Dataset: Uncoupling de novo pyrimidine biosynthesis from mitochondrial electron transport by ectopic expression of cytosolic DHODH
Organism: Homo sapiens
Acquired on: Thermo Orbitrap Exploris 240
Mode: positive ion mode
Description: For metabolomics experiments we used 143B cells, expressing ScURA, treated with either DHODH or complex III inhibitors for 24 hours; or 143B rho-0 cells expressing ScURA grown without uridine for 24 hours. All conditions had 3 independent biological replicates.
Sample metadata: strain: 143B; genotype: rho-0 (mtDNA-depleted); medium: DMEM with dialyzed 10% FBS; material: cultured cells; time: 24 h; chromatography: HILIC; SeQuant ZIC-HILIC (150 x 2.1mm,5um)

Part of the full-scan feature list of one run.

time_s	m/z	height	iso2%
675	659.671	6.7e4	-
676	783.095	5.9e4	-
678	841.785	1.0e5	-
678	212.090	8.5e4	-
678	841.701	5.7e4	-
679	212.102	6.3e4	-
679	718.970	5.5e4	-
680	367.041	1.5e5	-
680	213.094	6.4e4	-
681	543.005	1.5e5	-
681	323.077	9.2e4	-
682	345.059	3.8e5	-
682	130.086	3.3e5	-
682	499.041	3.1e5	-
682	521.023	2.4e5	-
682	212.089	7.5e4	-
682	358.201	6.2e4	-
683	696.988	8.6e4	-
683	169.095	6.0e4	-
685	191.077	1.4e5	-
685	389.023	7.0e4	-
686	659.749	5.6e4	-
687	84.081	2.4e5	-
687	275.913	7.3e4	-
687	213.095	6.6e4	-
688	164.930	2.0e5	-
688	212.099	1.4e5	-
688	362.876	1.2e5	-
693	841.701	7.9e4	-
695	175.119	8.6e5	-
695	146.165	3.7e5	-
695	128.954	3.3e5	-
695	264.899	2.8e5	-
695	164.930	2.7e5	-
695	362.876	1.5e5	-
697	779.428	1.1e5	-
697	212.090	7.2e4	-
697	820.385	6.5e4	-
700	841.868	1.0e5	-
700	861.404	5.7e4	-
701	146.165	7.2e5	-
701	128.954	6.7e5	-
701	142.948	2.2e5	-
702	783.186	5.4e4	-
703	102.128	1.4e5	-
703	213.095	6.4e4	-
704	252.163	3.2e5	-
704	428.276	9.0e4	-
704	779.702	7.8e4	-
704	279.093	6.2e4	-
706	158.092	6.7e4	-
706	213.094	5.5e4	-
706	142.948	4.3e5	-
706	164.930	4.0e5	-
706	72.081	3.3e5	-
706	111.055	2.0e5	-
706	130.098	1.1e5	-
706	197.101	1.0e5	-
706	128.071	9.5e4	-
706	127.098	9.3e4	-
706	112.087	7.8e4	-
706	97.040	7.5e4	-
706	158.986	7.4e4	-
706	106.086	7.2e4	-
706	111.092	6.9e4	-
706	74.098	6.7e4	-
707	176.116	1.6e5	-
707	841.702	6.2e4	-
708	373.065	7.4e4	-
709	70.065	7.4e4	-
710	212.102	7.8e4	-
711	115.123	1.5e5	-
712	352.940	6.1e4	-
714	242.917	6.3e5	-
714	146.165	6.0e5	-
714	128.954	6.0e5	-
714	164.930	5.9e5	-
714	264.899	3.8e5	-
714	340.894	3.1e5	-
714	362.876	2.6e5	-
714	142.948	2.3e5	-
714	440.863	2.3e5	-
714	355.155	2.1e5	-
714	218.186	1.6e5	-
714	62.982	1.4e5	-
714	462.845	1.1e5	-
715	820.336	6.9e4	-
717	184.181	7.3e4	-
719	714.476	7.0e4	-
719	212.102	6.2e4	-
725	139.123	2.0e5	-
727	104.071	1.1e6	-
728	714.727	1.2e5	-
731	841.952	8.2e4	-
731	212.089	7.2e4	-
731	841.868	7.1e4	-
733	104.071	1.1e6	-
736	841.702	6.3e4	-
737	286.238	6.0e4	-
743	416.873	1.1e5	-
744	212.098	1.5e5	-
747	390.882	1.2e5	-
748	212.089	7.8e4	-
749	128.954	1.6e5	-
751	213.095	6.9e4	-
753	212.103	6.5e4	-
758	212.089	6.6e4	-
762	414.863	8.9e4	-
763	552.885	5.4e4	-
765	574.827	8.9e4	-
765	430.837	7.0e4	-
767	242.917	6.5e5	-
767	128.954	5.1e5	-
767	146.165	4.9e5	-
767	264.899	3.2e5	-
767	440.863	3.1e5	-
767	616.828	1.9e5	-
767	340.894	1.5e5	-
768	841.868	7.6e4	-
768	314.944	6.0e4	-
769	255.945	2.2e5	-
770	841.785	7.4e4	-
771	239.967	1.6e5	-
771	273.955	9.5e4	-
775	409.853	7.7e4	-
776	354.940	1.4e5	-
776	841.951	7.0e4	-
776	585.817	5.4e4	-
777	340.268	9.7e4	-
777	212.090	9.0e4	-
778	397.993	1.0e5	-
778	222.029	8.3e4	-
778	103.087	5.4e4	-
779	315.942	1.1e5	-
779	411.918	7.4e4	-
780	374.905	1.7e5	-
780	566.846	1.4e5	-
780	528.899	1.0e6	-
780	390.891	6.8e4	-
780	259.975	5.4e4	-
781	584.819	7.4e4	-
783	408.855	7.5e4	-
783	176.967	5.4e4	-
783	728.808	5.4e4	-
784	284.197	5.9e5	-
784	212.089	7.5e4	-
785	714.894	6.8e4	-
786	552.845	1.2e5	-
786	296.971	6.6e4	-
787	529.903	5.4e4	-
788	431.909	1.2e5	-
788	176.966	7.4e4	-
788	143.154	6.2e4	-
789	146.165	1.5e5	-
789	128.954	1.4e5	-
790	236.938	6.0e4	-
791	212.099	1.7e5	-
791	552.858	1.0e5	-
791	290.944	5.5e4	-
794	212.089	7.7e4	-
795	392.915	1.8e5	-
795	376.893	7.8e4	-
795	217.998	5.4e4	-
796	704.864	3.0e5	-
796	880.828	7.5e4	-
796	157.988	6.9e4	-
797	235.966	2.3e5	-
797	282.991	5.9e4	-
798	415.931	7.4e4	-
798	388.182	7.1e4	-
798	369.962	5.7e4	-
798	714.727	5.6e4	-
799	312.165	7.0e4	-
800	841.701	5.5e4	-
801	214.927	7.2e4	-
802	726.847	3.1e5	-
802	89.060	7.6e4	-
802	408.893	6.3e4	-
803	550.869	2.4e5	-
804	394.892	6.7e4	-
806	195.123	7.4e5	-
810	257.978	3.2e5	-
810	212.088	6.7e4	-
810	551.885	5.4e4	-
811	158.961	1.3e5	-
811	212.089	8.1e4	-
813	273.918	7.1e4	-
813	742.810	6.6e4	-
814	339.264	4.1e5	-
814	280.994	3.4e5	-
814	572.850	1.6e5	-
814	588.827	1.1e5	-
815	176.976	5.5e4	-
816	213.095	8.3e4	-
817	453.891	5.5e4	-
820	550.881	1.1e6	-
821	177.975	8.5e4	-
825	148.097	1.1e5	-
825	375.921	5.9e4	-
826	212.098	1.9e5	-
826	412.864	1.0e5	-
826	299.258	7.3e4	-
827	396.887	2.0e5	-
827	393.920	8.8e4	-
827	574.839	8.4e4	-
827	176.966	5.6e4	-
829	841.952	6.0e4	-
830	193.998	9.8e5	-
830	220.935	8.9e5	-
830	178.975	1.1e5	-
831	259.966	1.1e5	-
831	257.948	7.1e4	-
833	277.927	9.6e4	-
833	212.102	7.6e4	-
833	176.967	5.8e4	-
834	376.921	5.5e4	-
835	175.096	9.6e4	-
835	257.153	9.3e4	-
836	398.875	9.6e4	-
838	104.071	1.0e6	-
839	295.937	5.9e4	-
839	286.213	6.5e4	-
841	285.200	1.0e5	-
842	104.071	9.7e5	-
842	212.100	1.3e5	-
842	596.821	5.6e4	-
843	420.857	9.8e4	-
843	841.701	6.1e4	-
844	236.909	9.9e4	-
844	418.869	8.4e4	-
844	610.809	7.6e4	-
845	572.863	7.0e5	-
845	748.830	2.3e5	-
846	594.832	8.7e4	-
846	412.873	7.3e4	-
846	841.868	6.8e4	-
846	438.855	5.7e4	-
847	302.976	1.4e5	-
847	434.846	7.0e4	-
847	176.967	5.9e4	-
848	770.811	1.6e5	-
848	279.960	7.3e4	-
849	792.793	1.2e5	-
849	301.942	6.7e4	-
849	258.891	5.5e4	-
850	594.845	4.9e5	-
851	418.881	1.1e6	3
851	616.827	3.9e5	-
851	814.775	1.1e5	-
851	836.757	7.8e4	-
851	280.914	7.4e4	-
851	478.810	5.9e4	-
852	440.863	8.9e5	-
852	638.810	3.0e5	-
852	660.792	2.6e5	-
852	340.894	8.4e4	-
852	480.843	7.8e4	-
852	362.876	7.5e4	-
852	858.739	7.1e4	-
853	462.845	7.1e5	-
853	484.827	3.1e5	-
853	682.774	1.8e5	-
853	322.890	1.0e5	-
853	766.756	9.2e4	-
853	502.825	7.6e4	-
853	202.925	6.6e4	-
853	338.867	6.4e4	-
853	384.858	6.1e4	-
853	344.871	5.8e4	-
853	348.881	2.8e5	-
853	546.827	2.2e5	-
853	568.809	1.7e5	-
853	590.791	1.5e5	-
853	630.810	1.1e5	-
853	282.910	9.2e4	-
853	506.809	8.4e4	-
853	652.792	8.2e4	-
853	164.930	7.2e4	-
853	736.773	6.5e4	-
853	524.820	6.5e4	-
853	714.792	6.0e4	-
854	286.881	9.6e5	-
854	326.874	5.6e5	-
854	370.863	3.4e5	-
854	538.828	2.4e5	-
854	432.864	1.5e5	-
854	304.892	1.4e5	-
854	494.864	1.3e5	-
854	578.847	1.2e5	-
854	432.838	1.2e5	-
854	410.882	9.9e4	-
855	392.845	3.6e5	-
855	454.846	2.5e5	-
855	476.828	1.3e5	-
855	706.793	1.2e5	-
855	600.829	9.4e4	-
855	768.794	5.7e4	-
856	644.793	1.4e5	-
856	790.775	9.0e4	-
856	753.802	7.7e4	-
856	852.776	6.4e4	-
856	680.811	5.9e4	-
856	688.757	5.8e4	-
856	750.757	5.8e4	-
856	764.793	5.5e4	-
857	795.794	7.1e4	-
857	848.777	5.5e4	-
858	691.802	5.6e4	-
859	722.803	6.2e4	-
860	208.938	1.0e6	-
860	89.107	5.5e4	-
861	133.086	5.6e4	-
862	158.165	1.9e5	-
863	68.727	1.2e5	-
863	186.196	6.3e4	-
864	234.077	8.3e5	-
864	216.066	6.7e4	-
864	212.212	6.4e4	-
865	62.980	1.4e5	-
865	494.839	1.0e5	-
866	72.759	1.6e5	-
866	240.144	1.2e5	-
866	162.929	6.6e4	-
867	128.950	8.1e5	-
867	212.033	3.5e5	-
867	168.941	2.6e5	-
867	684.811	2.1e5	-
867	234.930	1.8e5	-
867	308.886	1.3e5	-
867	298.923	7.2e4	-
868	835.758	2.3e5	-
868	253.932	1.9e5	-
868	166.975	1.7e5	-
868	85.221	1.6e5	-
868	128.964	1.1e5	-
868	111.712	1.0e5	-
868	488.869	3.8e5	-
868	234.928	3.4e5	-
868	128.948	3.0e5	-
868	261.131	2.6e5	-
868	516.846	2.4e5	-
868	400.889	1.1e5	-
869	812.305	5.0e5	-
869	170.950	4.9e5	-
869	747.830	4.7e5	-
869	528.856	4.4e5	-
869	686.332	4.3e5	-
869	359.896	3.5e5	-
869	739.815	3.5e5	-
869	254.932	2.7e5	-
869	666.823	2.6e5	-
869	660.780	1.8e5	-
869	226.905	1.6e5	-
869	202.922	1.6e5	-
869	633.349	1.6e5	-
869	274.931	1.3e5	-
869	897.759	1.3e5	-
870	128.950	1.1e6	-
870	605.793	7.6e5	-
870	274.901	7.2e5	-
870	729.794	5.2e5	-
870	854.296	4.6e5	-
870	885.798	4.1e5	-
870	709.785	4.1e5	-
870	226.926	3.5e5	-
870	731.753	3.5e5	-
870	677.314	3.0e5	-
870	510.851	2.7e5	-
870	761.797	2.6e5	-
870	68.312	2.3e5	-
870	602.349	2.1e5	-
870	802.817	1.9e5	-
870	644.793	1.7e5	-
870	147.168	1.6e5	-
870	210.943	1.4e5	-
870	74.060	1.2e5	-
871	487.842	8.3e5	-
871	678.771	5.3e5	-
871	549.869	5.2e5	-
871	677.815	5.1e5	-
871	320.904	4.8e5	-
871	106.972	4.7e5	-
871	728.323	4.5e5	-
871	274.923	3.1e5	-
871	644.341	2.8e5	-
871	186.957	2.4e5	-
871	689.775	2.2e5	-
871	360.897	1.8e5	-
871	251.944	1.6e5	-
871	548.852	1.5e5	-
871	77.644	1.4e5	-
872	342.886	1.1e6	-
872	601.848	1.1e6	-
872	603.820	7.7e5	-
872	826.740	6.7e5	-
872	875.777	6.2e5	-
872	61.424	5.7e5	-
872	466.855	4.7e5	-
872	699.797	4.6e5	-
872	862.813	4.5e5	-
